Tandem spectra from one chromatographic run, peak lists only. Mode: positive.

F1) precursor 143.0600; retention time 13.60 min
51.0378[55]
53.2895[59]
61.3477[73]
69.0446[367]
70.7053[71]
104.5733[99]
120.7697[84]
143.0633[999]

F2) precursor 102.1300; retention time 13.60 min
58.0651[65]
59.0605[112]
97.1254[53]
102.1275[999]

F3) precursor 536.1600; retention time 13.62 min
73.0467[200]
149.0447[651]
167.0547[43]
221.0846[185]
223.0634[94]
223.8383[21]
225.0427[63]
281.0507[999]
282.0516[92]
299.0612[509]
300.0639[35]
326.9665[91]
341.0194[39]
342.3878[23]
344.9750[171]
359.0287[30]
476.0117[20]
516.5386[21]

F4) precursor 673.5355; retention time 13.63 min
75.0260[999]
76.0255[21]
89.0416[23]
93.0365[79]
117.0729[316]
286.2191[209]
304.2294[92]
328.2655[90]
360.2383[23]

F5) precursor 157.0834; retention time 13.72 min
53.5812[22]
57.7151[21]
63.1796[24]
102.0913[253]
116.7604[26]
147.7364[29]
157.0833[999]

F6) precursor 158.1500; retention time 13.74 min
54.0794[18]
70.9220[19]
79.9917[21]
102.0912[234]
158.1537[999]

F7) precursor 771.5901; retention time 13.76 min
75.0259[57]
149.0448[454]
167.0555[58]
286.2188[77]
328.2666[146]
329.2687[20]
360.2374[999]
361.2392[120]

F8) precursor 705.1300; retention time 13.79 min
75.0260[999]
93.0370[28]
117.0729[290]
183.1745[23]
226.1799[37]
230.2106[30]
262.1473[21]
286.2197[148]
287.2222[27]
328.2665[101]
564.6224[25]

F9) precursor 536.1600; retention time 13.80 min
73.0468[177]
149.0447[636]
167.0550[73]
221.0845[138]
223.0635[116]
225.0432[23]
233.8456[20]
281.0207[34]
281.0506[999]
282.0525[81]
299.0612[524]
300.0620[32]
326.9666[43]
338.8048[24]
341.0171[42]
344.9764[101]
460.2543[21]

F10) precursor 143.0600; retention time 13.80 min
69.0446[582]
75.0257[238]
127.0181[73]
129.0156[92]
143.0634[999]

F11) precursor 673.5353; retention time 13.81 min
75.0260[999]
76.0256[21]
93.0367[59]
117.0728[291]
286.2197[209]
304.2294[117]
328.2667[83]
360.2431[21]
620.3817[22]

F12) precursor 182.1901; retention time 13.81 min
98.9840[63]
182.1900[999]

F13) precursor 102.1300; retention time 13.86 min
58.0652[91]
59.0605[145]
60.0446[23]
74.0963[114]
102.1276[999]

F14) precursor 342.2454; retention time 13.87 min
75.0260[999]
117.0728[107]
155.9167[46]
166.2024[40]
179.2048[44]
301.1400[403]

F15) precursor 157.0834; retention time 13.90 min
59.0147[27]
98.8737[26]
102.0912[112]
157.0833[999]

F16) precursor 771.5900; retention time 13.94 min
75.0258[47]
149.0445[584]
149.8719[24]
167.0556[45]
261.7764[23]
286.2198[120]
328.2667[147]
342.7856[27]
360.2370[999]
361.2397[135]
473.2093[22]

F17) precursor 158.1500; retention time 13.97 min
57.0009[12]
57.0699[19]
61.9616[12]
80.9018[11]
90.9760[20]
102.0912[279]
158.1537[999]

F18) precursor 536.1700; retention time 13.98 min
73.0467[188]
149.0448[456]
221.0852[202]
223.0638[62]
281.0511[999]
282.0511[68]
299.0608[502]
315.1682[45]
341.0186[54]
344.9772[65]
423.2270[48]

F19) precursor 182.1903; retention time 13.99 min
98.9837[59]
182.1903[999]

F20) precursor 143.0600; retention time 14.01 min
61.9342[66]
69.0446[400]
75.0258[171]
101.0544[156]
127.0174[112]
143.0631[999]

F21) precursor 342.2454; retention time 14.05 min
61.0606[54]
71.0126[57]
75.0260[999]
83.9399[65]
93.0366[85]
148.1400[73]
152.0285[67]
245.0796[79]
301.1386[577]

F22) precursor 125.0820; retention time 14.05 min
103.1081[109]
125.0820[999]

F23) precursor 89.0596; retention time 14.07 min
56.0495[523]
70.0652[999]
72.0440[433]
72.0807[517]

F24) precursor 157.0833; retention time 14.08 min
57.9231[16]
102.0911[259]
115.9638[139]
135.9055[19]
157.0833[999]

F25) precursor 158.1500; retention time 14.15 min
50.9871[15]
54.9802[13]
57.0699[16]
63.9396[14]
64.0114[14]
70.9343[15]
75.0540[17]
102.0911[242]
117.9589[41]
138.0776[27]
158.1536[999]

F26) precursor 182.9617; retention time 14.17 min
69.0447[436]
75.0260[529]
93.0364[32]
98.9612[223]
99.9690[261]
102.9542[36]
114.9561[413]
115.9638[325]
116.9718[79]
117.9797[188]
127.8456[34]
143.0633[999]
143.9592[59]
148.0958[42]
167.0997[906]
169.0793[41]

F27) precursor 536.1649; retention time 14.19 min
73.0466[151]
76.0803[52]
89.9360[55]
149.0448[522]
154.0761[62]
164.8894[58]
221.0857[109]
223.0634[93]
281.0499[999]
282.0516[89]
299.0612[450]
311.7642[70]
326.9677[87]
327.0742[63]
344.9768[228]

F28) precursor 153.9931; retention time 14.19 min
61.9219[42]
71.9402[467]
72.9370[53]
79.9965[593]
80.9954[70]
84.9942[67]
89.0018[637]
90.0006[188]
92.0053[295]
100.9569[108]
101.0111[548]
102.0103[56]
103.0075[38]
112.9666[796]
113.9636[318]
117.9593[999]
118.9601[42]
119.9570[292]
135.9702[114]
137.9671[58]
140.9751[216]

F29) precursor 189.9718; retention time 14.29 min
59.0492[135]
98.9610[36]
102.9540[45]
103.9554[78]
105.9625[238]
108.9041[33]
118.9491[73]
121.9730[37]
147.9310[46]
149.0233[999]
149.0445[29]
149.9532[56]
177.1006[35]

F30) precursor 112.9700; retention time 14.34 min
71.9402[130]
72.9370[154]
79.0537[111]
79.9963[392]
80.9951[103]
86.0751[78]
89.0019[999]
90.0004[117]
91.0005[112]
100.9568[150]

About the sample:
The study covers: Bacteria, Fungi
MS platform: Q Exactive Plus
Material: wood shavings extract
Extract: 50% methanol soak
Method: reverse phase LC-MS/MS, Q Exactive Plus
Title: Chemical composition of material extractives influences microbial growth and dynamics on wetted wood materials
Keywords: metabolomics, built environment, wood
Repository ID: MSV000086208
